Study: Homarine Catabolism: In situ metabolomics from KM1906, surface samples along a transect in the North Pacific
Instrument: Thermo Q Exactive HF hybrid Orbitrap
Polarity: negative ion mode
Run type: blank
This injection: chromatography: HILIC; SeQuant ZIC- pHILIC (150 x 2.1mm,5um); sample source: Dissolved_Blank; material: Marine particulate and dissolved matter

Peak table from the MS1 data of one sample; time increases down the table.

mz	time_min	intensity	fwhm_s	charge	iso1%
61.969	19.90	7.1e4	11	-	-
160.051	19.91	1.0e5	12	-	-
174.066	19.91	6.9e4	8	-	-
210.078	19.93	5.2e4	10	-	-
191.057	19.94	8.7e4	11	-	-
89.013	19.94	6.9e4	6	-	-
184.063	19.94	6.5e4	15	-	-
117.018	19.96	8.0e4	7	-	-
61.002	19.97	1.6e5	8	-	-
190.073	19.97	9.8e4	49	-	-
420.855	19.97	7.4e4	27	-	-
87.019	19.97	6.0e4	8	-	-
138.030	19.99	1.2e5	5	-	-
127.050	19.99	1.2e5	13	-	-
96.056	19.99	1.1e5	13	-	-
134.071	19.99	1.1e5	8	-	-
178.061	19.99	6.5e4	8	-	-
164.082	19.99	6.3e4	11	-	-
161.083	19.99	6.1e4	8	-	-
165.040	19.99	4.7e4	11	-	-
184.937	20.01	9.2e4	11	-	-
160.062	20.01	4.8e4	7	-	-
84.019	20.02	9.7e4	41	-	-
201.078	20.02	8.3e4	12	-	-
129.030	20.02	7.6e4	22	-	-
140.977	20.02	5.7e4	30	-	-
108.039	20.02	5.2e4	8	-	-
173.046	20.04	8.3e4	17	-	-
268.925	20.04	7.7e4	18	-	-
322.886	20.04	6.5e4	10	-	-
215.081	20.04	6.0e4	9	-	-
124.047	20.04	4.9e4	8	-	-
183.067	20.07	6.3e4	11	-	-
120.019	20.07	6.1e4	7	-	-
183.102	20.07	5.7e4	10	-	-
206.163	20.08	5.7e4	8	-	-
256.915	20.08	4.4e4	17	-	-
246.930	20.08	4.0e4	6	-	-
77.968	20.11	7.0e4	22	-	-
283.629	20.11	6.8e4	22	-	-
216.921	20.11	6.3e4	23	-	-
135.035	20.13	8.0e4	112	-	-
380.862	20.13	5.2e4	6	-	-
72.992	20.15	7.4e4	13	-	-
169.086	20.16	6.2e4	18	-	-
322.886	20.18	5.5e4	5	-	-
72.008	20.19	9.9e4	8	-	-
234.921	20.19	6.5e4	17	-	-
99.044	20.19	5.9e4	12	-	-
165.040	20.21	6.3e4	20	-	-
205.073	20.21	6.1e4	15	-	-
63.961	20.21	4.9e4	10	-	-
498.831	20.22	4.7e4	7	-	-
107.024	20.24	2.9e5	23	-	-
108.019	20.24	2.4e5	7	-	-
124.051	20.24	2.3e5	9	-	-
66.009	20.24	2.3e5	5	-	-
138.066	20.24	2.1e5	7	-	-
152.046	20.24	1.4e5	8	-	-
67.029	20.24	1.4e5	9	-	-
202.073	20.24	1.3e5	20	-	-
69.008	20.24	1.2e5	4	-	-
134.071	20.24	1.0e5	20	-	-
191.057	20.24	9.1e4	7	-	-
84.019	20.24	8.6e4	4	-	-
96.056	20.24	8.0e4	8	-	-
98.035	20.24	7.9e4	15	-	-
178.061	20.24	7.9e4	10	-	-
93.008	20.25	1.7e5	9	-	-
173.083	20.25	1.2e5	21	-	-
135.055	20.25	9.3e4	34	-	-
74.992	20.25	8.1e4	9	-	-
135.030	20.25	7.5e4	6	-	-
165.077	20.25	7.2e4	12	-	-
272.883	20.27	7.0e4	6	-	-
158.035	20.29	5.8e4	20	-	-
184.937	20.30	6.4e4	18	-	-
193.073	20.32	1.1e5	26	-	-
201.078	20.32	9.7e4	31	-	-
161.082	20.32	6.4e4	10	-	-
183.102	20.33	6.5e4	15	-	-
61.027	20.35	7.1e4	23	-	-
244.906	20.35	6.9e4	47	-	-
129.030	20.36	8.2e4	10	-	-
216.089	20.36	8.2e4	22	-	-
112.039	20.36	7.1e4	20	-	-
176.929	20.36	6.4e4	6	-	-
94.004	20.36	5.6e4	7	-	-
110.043	20.38	9.9e4	16	-	-
139.050	20.38	8.5e4	31	-	-
272.884	20.38	6.7e4	31	-	-
87.019	20.38	5.8e4	23	-	-
63.961	20.38	4.9e4	8	-	-
191.093	20.41	5.9e4	6	-	-
117.018	20.41	5.5e4	8	-	-
206.163	20.41	5.4e4	15	-	-
212.131	20.43	1.4e5	81	-	-
69.008	20.43	9.1e4	13	-	-
164.082	20.43	8.7e4	20	-	-
174.961	20.43	7.5e4	35	-	-
135.030	20.43	6.1e4	6	-	-
124.029	20.43	4.1e4	8	-	-
84.019	20.44	1.3e5	10	-	-
172.062	20.44	1.1e5	21	-	-
178.061	20.44	1.0e5	6	-	-
96.055	20.44	9.1e4	6	-	-
191.057	20.44	7.0e4	9	-	-
89.013	20.44	6.9e4	23	-	-
110.024	20.44	6.6e4	9	-	-
151.050	20.44	5.7e4	12	-	-
147.030	20.44	4.9e4	7	-	-
199.170	20.46	9.3e4	25	-	-
61.115	20.47	2.1e5	6	-	-
119.024	20.47	1.7e5	8	-	-
116.024	20.47	1.7e5	12	-	-
133.040	20.47	1.3e5	8	-	-
146.071	20.47	1.1e5	26	-	-
159.030	20.47	8.7e4	8	-	-
184.062	20.47	7.4e4	12	-	-
133.059	20.47	7.2e4	38	-	-
158.046	20.47	7.0e4	8	-	-
119.060	20.47	6.7e4	18	-	-
156.056	20.47	6.4e4	7	-	-
158.943	20.47	6.3e4	7	-	-
260.874	20.47	6.2e4	12	-	-
246.930	20.47	5.9e4	12	-	-
93.017	20.47	5.6e4	10	-	-
137.046	20.47	5.1e4	7	-	-
152.035	20.49	1.0e5	24	-	-
249.977	20.50	9.0e4	10	-	-
140.977	20.50	6.0e4	11	-	-
157.086	20.50	4.9e4	20	-	-
143.070	20.52	8.6e4	65	-	-
165.018	20.52	8.0e4	13	-	-
225.089	20.52	6.3e4	13	-	-
180.077	20.52	4.8e4	9	-	-
212.235	20.53	2.4e5	7	-	-
77.968	20.53	5.3e4	14	-	-
71.013	20.55	9.3e4	18	-	-
169.123	20.55	5.3e4	7	-	-
172.007	20.56	5.2e4	17	-	-
176.929	20.56	5.2e4	7	-	-
206.950	20.60	7.3e4	7	-	-
228.050	20.60	5.9e4	7	-	-
140.965	20.60	4.4e4	11	-	-
61.115	20.61	1.7e5	6	-	-
74.993	20.61	6.0e4	13	-	-
118.941	20.63	8.1e4	32	-	-
420.855	20.64	6.1e4	8	-	-
113.060	20.64	5.9e4	7	-	-
126.030	20.64	5.1e4	7	-	-
380.863	20.64	5.0e4	6	-	-
185.083	20.66	7.4e4	15	-	-
108.038	20.66	3.8e4	6	-	-
196.928	20.67	4.5e4	7	-	-
158.126	20.69	6.4e4	14	-	-
109.941	20.70	5.9e4	11	-	-
310.878	20.70	4.5e4	15	-	-
65.997	20.74	2.2e5	19	-	-
212.876	20.74	1.6e5	7	-	-
93.000	20.74	6.3e4	9	-	-
234.921	20.74	5.9e4	8	-	-
61.115	20.75	2.2e5	8	-	-
87.019	20.75	6.8e4	5	-	-
89.013	20.75	5.9e4	7	-	-
175.062	20.77	3.1e5	8	-	-
177.077	20.77	1.7e5	8	-	-
76.987	20.77	1.3e5	8	-	-
150.030	20.77	1.3e5	29	-	-
198.078	20.77	1.3e5	7	-	-
69.008	20.77	1.2e5	19	-	-
134.071	20.77	1.1e5	6	-	-
190.073	20.77	9.8e4	18	-	-
104.024	20.77	9.6e4	9	-	-
135.030	20.77	8.3e4	5	-	-
193.073	20.77	7.7e4	6	-	-
76.003	20.77	6.8e4	13	-	-
94.004	20.77	6.7e4	10	-	-
100.003	20.77	5.9e4	12	-	-
129.030	20.77	5.8e4	21	-	-
170.027	20.77	5.5e4	8	-	-
78.966	20.77	4.7e4	7	-	-
169.086	20.77	4.0e4	9	-	-
61.001	20.78	3.0e5	11	-	-
212.017	20.78	1.3e5	32	-	-
100.039	20.78	7.8e4	33	-	-
66.009	20.80	3.1e5	11	-	-
99.019	20.80	1.6e5	8	-	-
108.056	20.80	9.2e4	12	-	-
178.061	20.80	8.3e4	19	-	-
179.057	20.80	7.4e4	20	-	-
160.062	20.80	6.2e4	11	-	-
110.024	20.80	5.8e4	21	-	-
185.083	20.80	5.0e4	6	-	-
96.959	20.81	1.9e5	147	-	-
110.043	20.81	8.9e4	19	-	-
398.873	20.81	8.0e4	69	-	-
164.082	20.81	7.4e4	11	-	-
71.013	20.83	8.2e4	38	-	-
400.868	20.83	5.4e4	7	-	-
